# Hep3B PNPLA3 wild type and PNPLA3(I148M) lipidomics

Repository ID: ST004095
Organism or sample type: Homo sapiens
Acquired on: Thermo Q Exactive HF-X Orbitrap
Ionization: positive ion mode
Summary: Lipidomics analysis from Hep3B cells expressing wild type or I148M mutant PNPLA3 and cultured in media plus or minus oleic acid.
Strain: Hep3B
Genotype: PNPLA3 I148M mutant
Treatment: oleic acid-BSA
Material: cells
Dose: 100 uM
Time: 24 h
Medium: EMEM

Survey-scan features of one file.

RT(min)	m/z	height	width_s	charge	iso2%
17.48	600.608	5.6e5	5	1	-
17.49	860.734	1.5e6	11	1	-
17.49	834.717	1.2e6	6	1	-
17.49	865.689	1.1e6	8	1	-
17.49	839.678	1.0e6	4	1	-
17.51	887.748	7.9e5	8	-	-
17.52	891.704	6.1e5	7	-	-
17.52	995.911	5.9e5	8	1	38
17.55	656.632	3.3e6	5	1	-
17.55	678.688	1.8e6	4	1	-
17.57	647.559	7.1e5	7	1	-
17.60	816.650	1.9e6	7	1	-
17.60	673.575	1.1e6	5	-	-
17.60	936.766	6.7e5	12	1	-
17.64	676.660	7.5e6	5	1	12
17.64	698.642	5.3e6	7	1	11
17.64	720.698	1.3e6	5	1	-
17.64	786.638	6.8e5	7	1	-
17.65	658.650	5.1e6	5	1	17
17.65	714.616	5.3e5	5	-	-
17.67	893.720	1.1e6	6	1	-
17.67	853.729	5.5e5	5	-	-
17.69	822.674	2.5e6	36	1	-
17.69	630.616	1.7e6	6	1	-
17.69	652.672	9.6e5	6	1	-
17.73	638.647	5.5e5	5	1	-
17.75	271.152	1.3e6	137	-	-
17.80	1030.805	1.2e6	7	1	28
17.81	339.289	8.4e5	7	-	-
17.81	1061.775	7.3e5	6	1	-
17.83	1056.820	6.3e6	7	1	23
17.83	603.534	2.3e6	7	1	13
17.84	836.733	1.9e6	9	1	-
17.84	867.705	1.9e6	8	1	-
17.84	1203.335	1.4e6	5	1	75
17.84	1202.334	1.1e6	5	-	-
17.84	760.691	8.8e5	155	-	-
17.84	577.519	8.0e5	10	-	-
17.86	694.682	5.0e6	6	1	12
17.86	862.749	3.7e6	8	1	-
17.86	656.631	2.5e6	6	1	-
17.86	678.687	2.0e6	6	1	-
17.86	688.601	1.9e6	6	1	18
17.86	856.678	1.4e6	6	1	20
17.86	383.331	1.3e6	6	-	-
17.86	1322.264	1.3e6	4	1	-
17.86	912.766	1.1e6	7	1	-
17.86	264.269	5.5e5	4	-	-
17.87	614.624	1.1e6	6	1	-
17.89	829.717	3.8e6	22	1	16
17.89	840.730	8.9e5	4	-	-
17.90	886.750	1.0e6	9	1	-
17.90	888.708	5.4e5	9	1	-
17.93	834.719	1.1e6	6	1	-
17.93	812.678	8.1e5	5	-	-
17.95	735.570	8.3e5	6	1	29
17.98	762.660	7.1e5	11	1	-
17.98	721.580	7.1e5	6	1	-
17.99	838.692	1.8e6	10	1	21
18.01	869.719	1.1e6	21	1	-
18.01	855.743	6.4e5	14	-	-
18.04	852.645	1.1e6	6	1	-
18.04	689.644	5.4e5	8	1	-
18.08	943.737	9.1e5	7	1	-
18.10	938.781	1.6e6	7	1	-
18.10	995.911	1.3e6	7	1	25
18.12	888.765	2.9e6	7	-	-
18.12	914.723	1.1e6	7	1	32
18.12	894.725	8.2e5	9	-	-
18.13	854.698	5.4e5	41	1	-
18.13	796.700	5.3e5	8	1	-
18.15	795.629	5.0e6	6	1	19
18.15	839.662	3.0e6	6	1	15
18.15	817.610	2.9e6	6	1	17
18.15	622.650	2.2e6	6	1	9
18.15	833.584	9.4e5	6	1	-
18.15	868.676	8.1e5	5	-	-
18.16	652.660	1.0e6	7	1	-
18.16	922.755	6.9e5	12	-	-
18.18	895.736	4.8e6	6	1	-
18.18	940.739	3.4e6	6	1	24
18.18	917.794	3.1e6	7	1	-
18.18	855.744	1.4e6	6	1	-
18.18	573.488	1.1e6	6	1	-
18.18	911.707	1.0e6	6	1	-
18.18	711.569	6.8e5	8	1	-
18.18	885.694	6.1e5	6	1	-
18.20	864.764	4.8e6	6	1	-
18.20	869.720	2.6e6	6	1	-
18.20	1388.960	9.6e5	11	1	38
18.20	945.694	9.2e5	6	1	-
18.20	881.760	8.3e5	11	1	-
18.21	864.708	3.3e6	7	1	-
18.21	921.751	1.3e6	13	-	-
18.21	869.665	1.1e6	6	1	-
18.21	838.749	9.7e5	6	1	19
18.21	1276.354	7.8e5	5	1	-
18.21	839.697	5.8e5	4	-	-
18.25	788.676	1.7e6	11	1	19
18.25	793.633	5.8e5	9	1	-
18.27	964.797	3.4e6	5	1	-
18.27	938.780	2.1e6	5	1	-
18.27	969.753	1.8e6	5	1	-
18.27	664.662	1.1e6	7	-	-
18.27	819.647	8.9e5	9	1	26
18.27	991.808	7.9e5	5	1	-
18.29	1414.975	3.5e6	10	1	41
18.29	646.650	9.4e5	6	1	-
18.29	1016.770	7.7e5	5	1	-
18.29	894.725	6.8e5	7	-	-
18.29	1397.949	5.7e5	12	1	38
18.30	888.765	2.9e6	8	1	-
18.30	1464.991	1.1e6	11	1	-
18.32	696.650	8.2e5	5	1	-
18.33	722.666	4.2e6	6	1	13
18.33	727.620	2.0e6	5	1	-
18.33	423.383	8.8e5	6	1	-
18.33	712.645	8.4e5	6	-	-
18.33	339.289	7.9e5	15	-	-
18.35	652.660	9.6e5	5	1	-
18.36	890.723	4.4e6	8	1	-
18.36	738.661	2.9e6	16	1	16
18.36	895.679	9.7e5	6	1	-
18.36	946.755	7.9e5	13	-	-
18.36	743.618	6.8e5	6	1	-
18.36	911.652	5.3e5	6	-	-
18.38	940.740	6.2e6	6	1	-
18.38	934.805	1.7e6	12	1	20
18.38	945.694	1.4e6	5	1	-
18.38	1423.964	1.1e6	8	-	-
18.38	871.735	1.0e6	9	1	-
18.38	549.487	5.8e5	7	-	-
18.38	961.668	5.3e5	5	-	-
18.39	1440.990	7.3e6	10	1	42
18.39	662.681	2.8e6	5	1	-
18.39	864.708	2.3e6	7	-	-
18.39	883.775	2.0e6	6	-	-
18.39	939.744	1.0e6	5	-	-
18.39	852.712	7.9e5	9	1	-
18.39	918.744	7.8e5	10	-	-
18.39	1445.942	7.4e5	9	1	64
18.41	908.788	6.2e5	11	1	-
18.41	869.663	5.5e5	6	-	-
18.42	764.676	7.0e6	16	1	17
18.42	769.631	1.9e6	16	1	15
18.42	1084.851	1.1e6	6	1	30
18.42	921.694	8.3e5	7	1	-
18.42	785.606	5.3e5	16	-	-
18.44	971.711	3.5e6	5	1	28
18.44	993.770	2.4e6	9	1	26
18.44	369.352	2.0e6	8	1	-
18.44	987.684	1.5e6	5	1	-
18.44	1424.968	8.8e5	9	1	25
18.44	838.747	6.6e5	23	-	-
18.44	1022.781	5.2e5	5	1	-
18.46	1058.836	2.9e6	6	1	25
18.46	1491.006	1.5e6	12	1	-
18.46	898.722	1.1e6	17	1	-
18.46	605.550	1.0e6	5	1	-
18.46	844.680	9.6e5	6	-	-
18.47	814.692	4.2e6	19	-	-
18.48	903.662	1.6e6	5	1	25
18.48	887.690	1.1e6	5	1	-
18.48	878.725	1.0e6	12	1	-
18.48	813.684	1.0e6	50	-	-
18.48	696.650	8.5e5	5	1	-
18.48	909.744	8.3e5	5	1	-
18.48	1402.976	7.0e5	10	1	-
18.50	1467.006	7.6e6	8	1	44
18.50	940.796	7.2e6	5	1	-
18.50	914.781	2.4e6	10	1	-
18.50	830.698	1.6e6	24	-	-
18.50	905.755	8.1e5	5	-	-
18.50	591.498	6.0e5	8	-	-
18.51	383.331	6.5e6	5	1	-
18.51	992.770	2.9e6	5	-	-
18.51	945.753	1.9e6	6	1	-
18.51	1449.980	1.1e6	8	1	41
18.51	1471.958	7.9e5	9	1	69
18.51	961.726	7.4e5	4	-	-
18.51	741.618	5.7e5	4	-	-
18.53	367.336	2.3e6	5	1	-
18.53	1351.372	9.1e5	4	1	89
18.53	522.561	7.7e5	4	-	-
18.53	1350.373	6.1e5	4	-	-
18.55	1428.991	1.5e6	10	1	37
18.55	578.522	5.6e5	17	-	-
18.56	923.767	6.1e6	6	1	19
18.56	897.751	3.8e6	17	1	16
18.56	945.823	3.0e6	7	1	20
18.56	866.776	2.6e6	11	1	14
18.56	883.776	2.4e6	4	1	26
18.56	601.519	2.0e6	6	1	-
18.56	939.739	1.4e6	6	-	-
18.56	857.759	1.1e6	6	1	23
18.56	658.647	1.1e6	4	1	-
18.56	913.723	9.4e5	6	-	-
18.56	680.703	6.8e5	4	-	-
18.58	1018.786	7.2e5	8	1	34
18.59	862.749	3.4e6	5	1	-
18.59	836.734	1.7e6	5	1	-
18.61	795.647	2.7e6	14	1	-
18.61	811.622	7.5e5	14	1	-
18.61	761.697	5.1e5	101	-	-
18.62	921.694	2.5e6	5	1	-
18.62	937.669	1.1e6	4	1	28
18.62	217.105	8.5e5	110	-	-
18.62	831.701	8.0e5	28	-	-
18.62	802.694	7.8e5	9	1	-
18.64	678.676	3.7e6	4	1	15
18.64	660.665	3.1e6	4	1	16
18.64	1390.975	1.8e6	12	1	38
18.64	804.683	1.7e6	21	1	16
18.64	872.717	1.3e6	14	1	26
18.64	700.659	1.3e6	4	-	-
18.64	234.097	8.8e5	197	-	-
18.64	998.782	7.4e5	9	1	-
18.65	890.725	2.0e6	5	1	-
18.65	1455.006	1.3e6	8	1	43
18.65	828.710	1.1e6	20	-	-
18.65	911.710	9.1e5	18	1	-
18.67	864.765	6.7e6	15	1	-
18.67	947.710	3.7e6	6	1	24
18.67	963.684	1.5e6	6	1	31
18.67	962.781	8.2e5	7	1	-
18.68	737.583	6.5e5	5	1	-
18.68	1517.022	5.8e5	10	1	-
18.70	916.796	7.1e6	14	1	-
18.70	369.351	3.3e6	7	1	-
18.70	1399.963	1.5e6	11	1	44
18.70	1421.944	8.3e5	9	1	-
18.71	845.663	3.9e6	6	1	-
18.71	887.652	2.3e6	9	1	-
18.71	730.615	6.8e5	5	1	-
18.71	295.227	5.1e5	22	-	-
18.73	861.637	1.6e6	5	1	-
18.73	881.721	1.1e6	22	-	-
18.73	884.791	5.9e5	4	1	-
18.74	871.678	6.9e6	8	1	15
18.74	778.691	3.4e6	17	1	18
18.74	967.817	2.4e6	28	-	-
18.74	752.676	1.7e6	9	1	-
18.74	954.752	1.3e6	4	1	-
18.74	495.440	5.9e5	5	-	-
18.76	980.769	1.1e6	6	1	-
18.76	521.456	8.7e5	9	-	-
18.76	1331.171	6.2e5	4	-	-
18.77	942.811	3.9e6	5	1	-
18.79	1493.022	3.9e6	11	1	-
18.79	367.336	1.4e6	6	1	-
18.79	904.796	1.1e6	7	1	-
18.79	802.765	7.4e5	4	1	-
18.80	954.789	3.3e6	4	1	44
18.80	909.747	1.2e6	6	1	27
18.80	790.760	1.0e6	5	1	-
18.80	904.739	7.8e5	21	1	-
18.80	959.743	7.0e5	6	-	-
18.82	913.668	4.3e6	10	1	24
18.82	1425.979	2.7e6	10	1	43
18.82	948.766	2.6e6	11	1	-
18.82	1447.956	1.9e6	9	1	49
18.82	928.771	1.4e6	5	1	-
18.82	547.472	1.1e6	10	1	-
18.82	934.784	8.1e5	10	1	-
18.82	883.736	6.6e5	19	-	-
18.82	214.477	6.6e5	12	-	-
18.82	1424.391	5.9e5	4	1	-
18.82	621.488	5.2e5	8	-	-
18.83	866.777	1.8e6	5	1	19
18.83	794.724	1.3e6	5	1	-
18.83	840.764	9.1e5	6	-	-
18.84	973.726	3.4e6	5	1	27
18.84	682.614	2.0e6	5	-	-
18.84	989.700	1.4e6	5	1	37
18.84	872.715	1.1e6	7	-	-
18.86	995.785	3.9e6	7	1	-
18.86	947.710	2.9e6	4	1	-
18.86	963.683	1.2e6	4	1	-
18.86	1024.797	8.2e5	5	-	-
18.86	998.785	7.3e5	6	-	-
18.86	1404.992	6.8e5	12	1	-
18.86	768.708	5.8e5	8	-	-
18.86	211.133	5.6e5	173	-	-
18.86	1476.996	5.4e5	14	-	-
18.89	923.710	5.6e6	8	1	23
18.89	964.796	3.2e6	5	1	-
18.89	880.736	3.0e6	7	1	-
18.89	854.724	2.7e6	11	1	-
18.89	939.684	2.1e6	9	1	-
18.89	938.780	1.5e6	5	1	-
18.89	1473.972	1.4e6	10	1	53
18.89	974.783	1.4e6	11	1	-
18.89	859.680	5.5e5	9	-	-
18.89	960.800	5.1e5	7	1	-
18.90	804.711	4.5e6	12	1	-
18.90	994.842	2.6e6	10	1	39
18.90	1451.995	2.6e6	8	1	39
18.92	1020.800	8.9e5	12	-	-
18.92	809.662	7.6e5	10	1	-
18.93	968.825	2.8e6	9	1	29
18.93	942.811	2.6e6	8	1	-
18.93	940.795	1.2e6	9	-	-
18.93	922.831	6.9e5	20	-	-
18.95	1431.006	2.3e6	11	1	39
18.95	884.773	8.0e5	7	1	-
18.95	872.743	7.1e5	4	1	-
18.95	948.845	5.4e5	23	-	-
18.96	821.663	4.2e6	6	1	-
18.96	956.770	2.4e6	7	1	-
18.96	930.754	1.9e6	5	1	-
18.96	896.711	1.7e6	4	-	-
18.96	837.637	1.6e6	6	1	-
18.96	899.755	1.3e6	8	1	-
18.96	940.884	6.4e5	4	-	-
18.98	863.652	3.0e6	7	1	26
18.98	904.795	8.5e5	6	-	-
18.98	397.346	7.9e5	4	-	-
18.98	878.779	6.5e5	10	-	-
18.99	1495.037	3.5e6	21	-	-
18.99	1478.012	5.8e5	7	-	-
19.01	367.336	6.1e6	4	1	-
19.01	947.841	1.2e6	19	-	-
19.01	800.687	6.2e5	28	-	-
19.01	1019.840	6.0e5	4	-	-
19.02	992.828	4.2e6	5	1	-
19.02	966.810	2.0e6	26	-	-
19.02	921.827	1.8e6	14	-	-
19.02	711.640	5.8e5	4	-	-
19.04	771.647	6.3e6	9	-	-
19.04	1457.022	2.9e6	11	1	41
19.04	809.741	5.3e5	10	-	-
19.05	965.699	1.6e6	10	1	33
19.05	467.409	1.2e6	8	-	-
19.05	1000.799	8.4e5	18	1	-
19.05	688.630	7.4e5	19	-	-
19.05	904.833	5.1e5	10	-	-
19.07	854.723	5.2e6	5	1	-
19.07	999.741	4.7e6	5	1	30
19.07	949.726	4.4e6	11	1	19
19.07	1021.797	3.1e6	5	1	39
19.07	1015.714	2.6e6	4	1	42
19.07	822.717	2.1e6	8	1	-
19.07	495.441	1.9e6	8	1	-
19.07	787.619	1.6e6	7	-	-
19.07	885.695	1.1e6	10	1	-
19.07	750.697	8.6e5	6	-	-
19.07	867.783	8.1e5	7	-	-
19.07	840.765	7.8e5	4	1	-
19.07	649.519	7.5e5	5	-	-
19.07	939.740	6.6e5	13	1	-
19.07	605.547	5.9e5	6	-	-
19.07	1499.410	5.7e5	4	-	-
19.07	1519.035	5.4e5	28	-	-
19.07	1542.368	5.2e5	4	-	-
19.08	521.456	4.7e6	10	1	-
19.08	848.734	3.9e6	11	1	24
19.08	493.425	3.5e6	6	1	-
19.08	772.651	3.0e6	9	1	-
19.08	383.331	2.8e6	6	1	-
19.08	520.509	2.6e6	4	1	-
19.08	834.756	1.4e6	8	1	-
19.08	623.503	1.2e6	11	-	-
19.08	1050.812	1.0e6	4	1	-
19.08	1567.379	6.0e5	6	1	-
19.08	1501.409	5.9e5	4	-	-
19.08	790.589	5.5e5	37	-	-
19.08	743.640	5.4e5	13	-	-
19.10	892.796	5.6e6	11	1	28
19.10	973.726	4.6e6	4	1	-
19.10	813.637	3.9e6	11	1	-
19.10	944.822	1.6e6	15	-	-
19.10	725.688	1.6e6	113	-	-
19.10	989.698	1.6e6	5	1	-
19.10	911.709	1.5e6	9	1	-
19.10	1392.991	1.4e6	11	1	38
19.10	786.222	5.5e5	7	-	-
19.10	799.272	5.3e5	6	-	-
19.10	1439.997	5.3e5	9	-	-
19.11	804.779	3.9e6	5	1	23
19.11	759.673	1.8e6	133	1	-
19.11	927.682	5.9e5	5	-	-
19.11	1423.960	5.6e5	10	1	-
19.13	1419.006	7.6e6	11	1	46
19.13	1401.979	1.2e6	11	1	-
19.13	1483.037	6.7e5	11	-	-
19.13	512.301	6.5e5	31	-	-
19.13	992.715	5.7e5	4	-	-
19.14	892.739	7.1e6	5	1	-
19.14	830.725	5.4e6	14	1	-
19.14	946.836	1.9e6	15	-	-
19.14	1046.817	1.6e6	5	1	-
19.14	910.785	1.0e6	9	1	-
19.14	994.839	1.0e6	5	1	-
19.14	1001.905	6.4e5	47	-	-
19.14	226.951	5.3e5	110	-	-
19.15	889.668	2.9e6	9	1	-
19.15	825.685	2.3e6	11	-	-
19.15	1449.973	1.6e6	11	1	-
19.15	787.604	8.0e5	28	-	-
19.15	518.493	6.6e5	4	-	-
